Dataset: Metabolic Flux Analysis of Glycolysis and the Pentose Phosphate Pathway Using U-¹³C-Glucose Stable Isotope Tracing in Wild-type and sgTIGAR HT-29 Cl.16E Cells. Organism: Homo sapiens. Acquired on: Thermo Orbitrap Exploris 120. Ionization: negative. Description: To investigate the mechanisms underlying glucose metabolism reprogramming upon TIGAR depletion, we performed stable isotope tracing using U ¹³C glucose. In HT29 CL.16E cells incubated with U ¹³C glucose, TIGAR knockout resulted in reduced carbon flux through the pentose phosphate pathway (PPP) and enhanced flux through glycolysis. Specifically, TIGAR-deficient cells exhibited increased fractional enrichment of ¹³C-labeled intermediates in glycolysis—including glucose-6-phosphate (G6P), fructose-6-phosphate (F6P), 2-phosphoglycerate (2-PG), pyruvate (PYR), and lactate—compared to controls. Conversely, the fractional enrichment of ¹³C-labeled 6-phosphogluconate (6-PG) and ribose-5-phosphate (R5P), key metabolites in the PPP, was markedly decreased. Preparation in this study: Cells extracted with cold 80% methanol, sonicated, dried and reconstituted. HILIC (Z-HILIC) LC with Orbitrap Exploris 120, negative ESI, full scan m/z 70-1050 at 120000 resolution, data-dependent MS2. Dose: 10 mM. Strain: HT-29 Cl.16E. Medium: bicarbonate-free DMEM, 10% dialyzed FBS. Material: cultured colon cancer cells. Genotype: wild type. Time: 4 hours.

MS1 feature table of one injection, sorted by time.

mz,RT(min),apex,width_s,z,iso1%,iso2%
756.2926,0.41,4.4e5,2,-,-,-
309.2048,0.41,4.2e5,3,-,-,-
734.5133,0.41,3.7e5,3,-,-,-
737.4960,0.41,3.5e5,3,-,-,-
824.5812,0.41,3.2e5,2,-,-,-
820.5544,0.41,2.7e5,5,-,-,-
760.4928,0.41,2.4e5,2,-,-,-
672.4974,0.41,4.7e5,2,-,-,-
750.5281,0.41,4.2e5,4,-,-,-
767.5428,0.41,3.7e5,3,-,-,-
778.5593,0.41,3.7e5,2,1,51,-
390.2684,0.41,2.7e5,1,-,-,-
833.6379,0.41,2.5e5,3,-,-,-
798.5855,0.41,2.4e5,2,-,-,-
723.5369,0.41,2.1e5,3,-,-,-
714.5079,0.42,1.7e6,5,-,-,-
299.2591,0.42,1.3e6,4,1,26,-
804.6115,0.42,9.8e5,5,-,-,-
217.9764,0.42,7.4e5,2,-,-,-
743.5427,0.42,5.9e5,4,-,-,-
775.5702,0.42,5.6e5,4,-,-,-
688.4928,0.42,4.2e5,4,-,-,-
150.0019,0.42,3.4e5,1,-,-,-
837.5478,0.42,2.3e5,1,-,-,-
794.5382,0.42,2.3e5,5,-,-,-
826.5971,0.42,2.3e5,4,-,-,-
764.5445,0.42,1.5e6,6,1,53,-
195.1390,0.42,1.5e6,2,1,13,-
239.1289,0.42,1.3e6,2,-,-,-
135.0452,0.42,1.2e6,1,-,-,-
777.5843,0.42,1.1e6,5,-,-,-
776.5442,0.42,1.0e6,5,1,48,-
151.0401,0.42,6.4e5,2,-,-,-
736.4927,0.42,6.4e5,3,-,-,-
144.0455,0.42,5.9e5,1,-,-,-
748.5501,0.42,5.7e5,5,-,-,-
738.5071,0.42,5.4e5,3,-,-,-
295.2280,0.42,5.2e5,3,-,-,-
234.9837,0.42,5.0e5,1,-,-,-
740.5239,0.42,3.9e5,5,-,-,-
556.2683,0.42,3.9e5,3,-,-,-
339.1813,0.42,3.6e5,2,-,-,-
136.0166,0.42,2.8e5,1,-,-,-
580.2680,0.42,2.7e5,4,-,-,-
87.9520,0.42,2.6e5,3,-,-,-
257.1396,0.42,2.3e5,2,-,-,-
283.1104,0.42,2.2e5,2,-,-,-
745.5155,0.42,1.9e5,4,-,-,-
736.5136,0.43,9.6e5,5,-,-,-
774.5664,0.43,6.8e5,6,-,-,-
805.5790,0.43,6.7e5,5,-,-,-
716.5239,0.43,5.3e5,5,1,44,-
314.2159,0.43,5.2e5,4,1,30,-
248.9733,0.43,4.3e5,3,-,-,-
741.5274,0.43,3.3e5,4,-,-,-
712.4925,0.43,2.7e5,4,-,-,-
687.4799,0.43,1.8e5,5,-,-,-
235.1704,0.43,1.8e5,2,-,-,-
138.0197,0.43,1.7e6,1,-,-,-
224.0564,0.43,1.1e6,1,-,-,-
168.9894,0.43,1.1e6,30,-,-,-
211.1703,0.43,9.7e5,3,-,-,-
197.1546,0.43,8.5e5,2,-,-,-
773.5472,0.43,6.5e5,4,-,-,-
273.1708,0.43,5.5e5,2,-,-,-
311.2228,0.43,5.5e5,3,-,-,-
223.1703,0.43,5.2e5,4,-,-,-
362.2912,0.43,4.7e5,3,-,-,-
872.5633,0.43,3.5e5,8,1,62,-
410.2347,0.43,3.4e5,5,1,35,-
207.1390,0.43,2.7e5,4,-,-,-
722.5340,0.43,2.4e5,4,-,-,-
632.3934,0.43,2.2e5,4,-,-,-
84.7260,0.43,2.1e5,4,-,-,-
88.0404,0.43,1.9e5,3,-,-,-
898.5788,0.44,3.6e5,7,-,-,-
281.1735,0.44,3.5e5,2,-,-,-
349.1445,0.44,2.7e5,6,-,-,-
255.1967,0.44,2.6e5,4,-,-,-
121.0295,0.44,1.4e6,1,-,-,-
715.5111,0.44,6.5e5,5,-,-,-
686.4767,0.44,5.5e5,4,-,-,-
94.0047,0.44,3.0e5,1,-,-,-
151.0765,0.44,2.0e5,1,-,-,-
212.0751,0.44,1.8e5,13,-,-,-
734.4606,0.45,7.0e5,5,1,48,-
706.4299,0.45,5.3e5,4,-,-,-
413.2091,0.45,5.0e5,3,-,-,-
737.5165,0.45,3.6e5,5,-,-,-
285.1344,0.45,2.0e5,3,-,-,-
870.5476,0.45,1.8e5,4,-,-,-
271.2279,0.45,1.7e6,4,1,20,-
225.0720,0.45,7.6e5,1,-,-,-
793.5357,0.45,4.6e5,8,-,-,-
87.8406,0.45,4.4e5,2,-,-,-
537.3645,0.45,2.8e5,4,-,-,-
87.9521,0.45,1.8e5,3,-,-,-
708.4459,0.45,8.1e5,5,1,41,-
241.1810,0.46,3.2e5,3,-,-,-
84.9907,0.46,2.8e5,1,-,-,-
277.1446,0.46,8.8e5,2,1,22,-
230.9968,0.46,6.2e5,2,-,-,-
680.4143,0.46,2.6e5,5,-,-,-
353.0489,0.47,2.0e6,2,1,23,-
183.0047,0.47,1.0e6,1,-,-,-
182.0095,0.47,2.3e5,1,-,-,-
591.3417,0.47,1.9e5,4,-,-,-
241.0731,0.47,1.8e6,2,1,12,-
759.5659,0.47,6.8e5,5,-,-,-
733.5504,0.47,4.2e5,5,1,42,-
313.2385,0.47,3.4e5,4,-,-,-
251.1653,0.47,3.3e5,2,-,-,-
273.6289,0.47,3.3e5,5,-,-,-
630.3416,0.47,3.2e5,5,-,-,-
654.3414,0.47,2.9e5,4,-,-,-
469.3647,0.47,2.7e5,5,-,-,-
534.3201,0.47,2.4e5,5,-,-,-
656.3574,0.47,2.3e5,4,1,33,-
283.1340,0.47,2.1e5,2,-,-,-
141.0170,0.48,1.7e6,3,-,-,-
93.0094,0.48,9.2e5,1,-,-,-
162.9824,0.48,7.7e5,1,-,-,-
606.3415,0.48,3.3e5,5,1,32,-
253.1234,0.48,2.7e5,2,-,-,-
183.1390,0.48,6.6e5,3,1,10,-
762.5849,0.48,4.9e5,5,1,26,-
221.1547,0.49,9.9e5,3,1,13,-
135.0452,0.49,5.3e5,1,-,-,-
378.1534,0.49,2.7e5,2,-,-,-
295.1340,0.49,2.5e5,2,-,-,-
220.1468,0.49,2.3e5,2,-,-,-
628.3258,0.49,2.1e5,5,1,47,-
273.1272,0.49,1.0e6,5,-,-,-
582.3420,0.49,8.3e5,6,1,34,-
227.1653,0.49,3.9e5,3,-,-,-
760.5693,0.49,3.5e5,5,-,-,-
309.1705,0.49,3.3e5,4,-,-,-
211.0563,0.49,3.1e5,1,-,-,-
375.1788,0.49,2.3e5,2,-,-,-
283.1915,0.49,2.0e5,4,-,-,-
761.5818,0.49,9.4e5,6,-,-,-
169.1234,0.49,4.9e5,2,-,-,-
258.0078,0.49,2.6e5,2,-,-,-
98.9491,0.49,2.0e5,2,-,-,-
315.2541,0.50,2.7e5,5,-,-,-
225.0077,0.50,2.6e5,2,-,-,-
532.3604,0.50,1.8e5,4,-,-,-
239.1264,0.50,9.8e5,2,1,15,-
243.1966,0.50,2.4e5,5,-,-,-
531.2939,0.50,1.8e5,5,-,-,-
414.2133,0.51,5.9e5,3,1,21,-
555.2939,0.51,5.4e5,5,-,-,-
237.1860,0.51,2.6e5,2,-,-,-
281.1759,0.51,2.5e5,2,-,-,-
154.9474,0.51,2.0e5,68,-,-,-
213.1496,0.52,6.8e5,4,1,17,-
172.0404,0.52,3.6e5,2,-,-,-
555.2824,0.52,3.1e5,4,-,-,-
72.9931,0.52,2.4e5,3,-,-,-
159.0564,0.52,1.8e5,1,-,-,-
610.2765,0.52,2.2e5,4,-,-,-
554.2894,0.53,1.8e6,5,-,-,-
269.1395,0.53,8.8e5,3,1,21,-
530.2894,0.53,7.5e5,4,-,-,-
556.2854,0.53,2.6e5,4,-,-,-
557.2996,0.53,2.2e5,5,-,-,-
289.1657,0.53,7.4e5,2,-,-,-
203.0020,0.53,2.8e5,1,-,-,-
244.1377,0.53,2.6e5,2,-,-,-
226.0179,0.53,2.5e5,1,-,-,-
273.1343,0.53,2.3e5,2,-,-,-
810.5300,0.53,2.1e5,4,1,55,-
274.0027,0.53,2.1e5,1,-,-,-
225.1107,0.53,1.9e5,2,-,-,-
482.2948,0.53,1.8e5,4,-,-,-
270.2075,0.54,4.5e5,2,-,-,-
153.8686,0.54,3.0e5,3,-,-,-
129.0558,0.54,2.8e5,3,-,-,-
134.8947,0.54,7.6e5,3,-,-,-
784.5137,0.54,3.5e5,2,1,47,-
201.1496,0.54,2.8e5,2,-,-,-
531.2817,0.54,2.1e5,4,-,-,-
782.4982,0.54,2.1e5,3,-,-,-
285.2072,0.54,2.0e5,4,-,-,-
155.8657,0.54,1.9e5,4,-,-,-
758.4978,0.54,2.0e6,2,1,43,-
760.5139,0.54,1.7e6,3,1,50,-
833.5187,0.54,1.1e6,2,1,59,-
732.4823,0.54,1.0e6,2,1,45,-
626.3464,0.54,9.5e5,2,1,33,-
861.5503,0.54,9.2e5,2,1,55,-
602.3466,0.54,9.1e5,2,1,41,-
504.2733,0.54,8.0e5,3,1,27,-
885.5505,0.54,7.9e5,2,1,59,-
883.5345,0.54,7.5e5,2,1,51,-
199.1340,0.54,7.5e5,2,-,-,-
538.3515,0.54,5.8e5,3,-,-,-
566.3829,0.54,5.5e5,3,1,48,-
863.5658,0.54,5.4e5,2,1,54,-
297.1343,0.54,5.0e5,2,-,-,-
